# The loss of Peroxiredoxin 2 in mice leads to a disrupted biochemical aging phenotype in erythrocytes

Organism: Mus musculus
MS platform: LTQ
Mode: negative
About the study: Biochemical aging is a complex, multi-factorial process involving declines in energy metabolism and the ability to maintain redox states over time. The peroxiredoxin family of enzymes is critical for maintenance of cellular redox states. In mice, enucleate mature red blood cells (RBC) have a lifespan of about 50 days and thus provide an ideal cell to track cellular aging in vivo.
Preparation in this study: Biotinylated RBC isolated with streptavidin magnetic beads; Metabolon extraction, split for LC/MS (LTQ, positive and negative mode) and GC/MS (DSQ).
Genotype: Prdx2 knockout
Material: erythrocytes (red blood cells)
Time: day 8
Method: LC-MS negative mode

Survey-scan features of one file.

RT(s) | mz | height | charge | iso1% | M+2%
342 | 272.3 | 4.5e3 | - | - | -
342 | 246.2 | 4.0e3 | - | - | -
342 | 509.4 | 3.5e3 | - | - | -
343 | 782.4 | 1.3e4 | 1 | 43 | -
343 | 882.7 | 8.5e3 | - | - | -
343 | 188.4 | 7.0e3 | - | - | -
343 | 218.2 | 6.7e3 | - | - | -
343 | 864.4 | 6.7e3 | - | - | -
343 | 370.4 | 5.4e3 | - | - | -
343 | 793.4 | 4.8e3 | - | - | -
343 | 399.7 | 4.6e3 | - | - | -
343 | 910.0 | 3.6e3 | - | - | -
343 | 402.4 | 1.2e4 | - | - | -
343 | 207.2 | 1.0e4 | - | - | -
343 | 692.1 | 9.9e3 | - | - | -
343 | 326.5 | 9.1e3 | - | - | -
343 | 420.8 | 7.1e3 | - | - | -
343 | 481.5 | 5.8e3 | - | - | -
343 | 843.5 | 5.3e3 | - | - | -
343 | 439.4 | 4.7e3 | - | - | -
343 | 659.0 | 4.5e3 | - | - | -
343 | 268.2 | 4.4e3 | - | - | -
343 | 625.1 | 4.2e3 | - | - | -
344 | 392.4 | 1.4e4 | - | - | -
344 | 746.5 | 1.3e4 | - | - | -
344 | 779.2 | 1.2e4 | - | - | -
344 | 206.3 | 7.4e3 | - | - | -
344 | 431.4 | 5.7e3 | - | - | -
344 | 440.1 | 5.3e3 | - | - | -
344 | 477.5 | 4.4e3 | - | - | -
344 | 749.7 | 4.4e3 | - | - | -
344 | 492.9 | 3.2e3 | - | - | -
344 | 372.9 | 1.6e4 | - | - | -
344 | 740.6 | 1.4e4 | - | - | -
344 | 822.1 | 6.8e3 | - | - | -
344 | 733.6 | 5.8e3 | - | - | -
344 | 275.1 | 5.1e3 | - | - | -
344 | 521.6 | 4.0e3 | - | - | -
344 | 708.8 | 9.3e3 | - | - | -
344 | 692.7 | 8.9e3 | - | - | -
